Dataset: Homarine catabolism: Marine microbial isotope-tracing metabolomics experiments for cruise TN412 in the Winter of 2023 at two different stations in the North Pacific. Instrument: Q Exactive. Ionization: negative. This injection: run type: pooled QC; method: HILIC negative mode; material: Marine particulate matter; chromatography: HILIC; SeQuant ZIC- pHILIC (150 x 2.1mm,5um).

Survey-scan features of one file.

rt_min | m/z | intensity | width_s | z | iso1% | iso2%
24.37 | 86.024 | 1.3e6 | 52 | - | - | -
24.37 | 97.040 | 8.1e5 | 19 | - | - | -
24.40 | 121.040 | 8.3e5 | 22 | - | - | -
24.40 | 137.035 | 7.5e5 | 61 | - | - | -
24.42 | 122.035 | 1.9e6 | 79 | - | - | -
24.42 | 74.023 | 1.0e6 | 4 | - | - | -
24.42 | 65.997 | 9.6e5 | 6 | - | - | -
24.43 | 95.024 | 1.4e6 | 36 | - | - | -
24.43 | 99.019 | 1.0e6 | 27 | - | - | -
24.43 | 108.019 | 8.9e5 | 21 | - | - | -
24.43 | 119.024 | 6.6e5 | 30 | - | - | -
24.43 | 61.987 | 6.2e5 | 19 | - | - | -
24.48 | 76.987 | 2.6e6 | 11 | 1 | 2 | -
24.48 | 73.016 | 1.8e6 | 11 | - | - | -
24.58 | 122.035 | 1.8e6 | 5 | - | - | -
24.60 | 140.965 | 7.7e5 | 24 | 1 | 17 | -
24.61 | 156.942 | 6.8e5 | 22 | - | - | -
24.64 | 68.013 | 4.9e6 | 67 | - | - | -
24.64 | 86.024 | 1.4e6 | 4 | - | - | -
24.64 | 148.051 | 1.2e6 | 111 | - | - | -
24.64 | 111.019 | 9.4e5 | 23 | - | - | -
24.64 | 81.045 | 6.5e5 | 33 | - | - | -
24.66 | 180.957 | 1.3e6 | 17 | - | - | -
24.66 | 132.056 | 7.8e5 | 29 | - | - | -
24.66 | 119.024 | 7.2e5 | 26 | 1 | 8 | 26
24.66 | 222.914 | 5.8e5 | 17 | - | - | -
24.69 | 76.987 | 3.6e6 | 4 | - | - | -
24.69 | 73.016 | 2.1e6 | 4 | - | - | -
24.71 | 96.987 | 2.5e6 | 7 | - | - | -
24.72 | 122.035 | 1.9e6 | 19 | - | - | -
24.72 | 86.024 | 1.5e6 | 18 | - | - | -
24.72 | 74.024 | 1.1e6 | 32 | - | - | -
24.72 | 65.997 | 1.1e6 | 31 | - | - | -
24.72 | 93.008 | 7.2e5 | 15 | - | - | -
24.75 | 68.013 | 4.6e6 | 4 | - | - | -
24.75 | 303.902 | 9.2e5 | 17 | - | - | -
24.75 | 344.877 | 5.8e5 | 19 | - | - | -
24.80 | 62.996 | 4.1e6 | 87 | - | - | -
24.83 | 336.889 | 8.7e5 | 16 | 1 | 22 | -
24.83 | 389.872 | 7.6e5 | 18 | - | - | -
24.83 | 568.813 | 6.6e5 | 16 | - | - | -
24.84 | 356.885 | 1.1e6 | 20 | 2 | 25 | -
24.86 | 272.922 | 2.4e6 | 17 | - | - | -
24.87 | 188.939 | 2.4e7 | 19 | - | - | -
24.87 | 166.957 | 8.0e6 | 21 | - | - | -
24.87 | 441.864 | 9.5e5 | 13 | - | - | -
24.87 | 442.851 | 7.6e5 | 7 | - | - | -
24.89 | 68.013 | 5.7e6 | 7 | 1 | 4 | -
24.89 | 109.040 | 5.0e6 | 102 | - | - | -
24.89 | 96.987 | 3.2e6 | 15 | - | - | -
24.89 | 136.051 | 1.5e6 | 14 | - | - | -
24.89 | 137.035 | 8.2e5 | 21 | - | - | -
24.89 | 123.019 | 6.8e5 | 8 | - | - | -
24.90 | 83.024 | 6.8e6 | 81 | - | - | -
24.90 | 106.040 | 5.2e6 | 6 | - | - | -
24.90 | 91.029 | 2.2e6 | 111 | - | - | -
24.90 | 98.024 | 2.0e6 | 74 | - | - | -
24.90 | 107.024 | 1.8e6 | 73 | - | - | -
24.90 | 95.024 | 1.5e6 | 25 | - | - | -
24.90 | 82.029 | 1.5e6 | 38 | - | - | -
24.90 | 125.035 | 1.3e6 | 70 | - | - | -
24.90 | 134.035 | 1.3e6 | 82 | - | - | -
24.90 | 99.019 | 1.1e6 | 7 | - | - | -
24.90 | 96.008 | 1.1e6 | 36 | - | - | -
24.90 | 75.008 | 1.0e6 | 51 | - | - | -
24.90 | 108.019 | 1.0e6 | 11 | - | - | -
24.90 | 121.040 | 9.9e5 | 28 | - | - | -
24.90 | 97.040 | 9.5e5 | 34 | - | - | -
24.90 | 69.008 | 8.9e5 | 33 | - | - | -
24.90 | 110.035 | 7.1e5 | 79 | - | - | -
24.90 | 93.008 | 7.1e5 | 13 | - | - | -
24.90 | 152.046 | 6.8e5 | 10 | - | - | -
24.90 | 164.046 | 6.7e5 | 81 | - | - | -
24.90 | 105.045 | 6.6e5 | 26 | - | - | -
24.90 | 111.055 | 6.0e5 | 24 | - | - | -
24.92 | 401.370 | 2.7e6 | 13 | - | - | -
24.92 | 348.388 | 2.3e6 | 13 | - | - | -
24.93 | 400.868 | 6.3e7 | 14 | 1 | 5 | -
24.93 | 228.931 | 5.7e7 | 17 | - | - | -
24.93 | 162.959 | 5.7e7 | 18 | - | - | -
24.93 | 294.903 | 4.0e7 | 16 | - | - | -
24.93 | 347.886 | 2.9e7 | 13 | - | - | -
24.93 | 122.966 | 2.1e7 | 21 | - | - | -
24.93 | 612.796 | 1.9e7 | 12 | - | - | -
24.93 | 268.924 | 1.6e7 | 16 | - | - | -
24.93 | 506.832 | 1.3e7 | 13 | - | - | -
24.93 | 144.974 | 1.1e7 | 13 | - | - | -
24.93 | 824.725 | 8.2e6 | 12 | - | - | -
24.93 | 718.761 | 7.5e6 | 11 | - | - | -
24.93 | 546.825 | 6.6e6 | 14 | - | - | -
24.93 | 632.792 | 5.3e6 | 11 | - | - | -
24.93 | 206.949 | 5.2e6 | 17 | - | - | -
24.93 | 312.914 | 5.1e6 | 16 | - | - | -
24.93 | 685.775 | 4.5e6 | 12 | - | - | -
24.93 | 484.851 | 2.5e6 | 14 | - | - | -
24.93 | 654.787 | 2.3e6 | 11 | - | - | -
24.93 | 601.804 | 1.4e6 | 12 | - | - | -
24.93 | 495.836 | 1.1e6 | 17 | - | - | -
24.93 | 877.708 | 7.4e5 | 6 | - | - | -
24.95 | 334.896 | 4.1e7 | 16 | 1 | 4 | -
24.95 | 367.882 | 2.6e7 | 13 | - | - | -
24.95 | 100.984 | 1.8e7 | 17 | - | - | -
24.95 | 440.860 | 1.7e7 | 15 | - | - | -
24.95 | 559.814 | 7.0e6 | 12 | - | - | -
24.95 | 665.779 | 5.9e6 | 8 | - | - | -
24.95 | 140.977 | 5.0e6 | 18 | - | - | -
24.95 | 579.810 | 5.0e6 | 12 | - | - | -
24.95 | 68.013 | 4.9e6 | 4 | - | - | -
24.95 | 61.995 | 4.6e6 | 4 | - | - | -
24.95 | 184.967 | 4.5e6 | 18 | - | - | -
24.95 | 453.850 | 3.3e6 | 12 | - | - | -
24.95 | 314.900 | 3.1e6 | 13 | - | - | -
24.95 | 368.384 | 2.3e6 | 12 | - | - | -
24.95 | 526.827 | 2.1e6 | 13 | - | - | -
24.95 | 696.776 | 1.0e6 | 12 | - | - | -
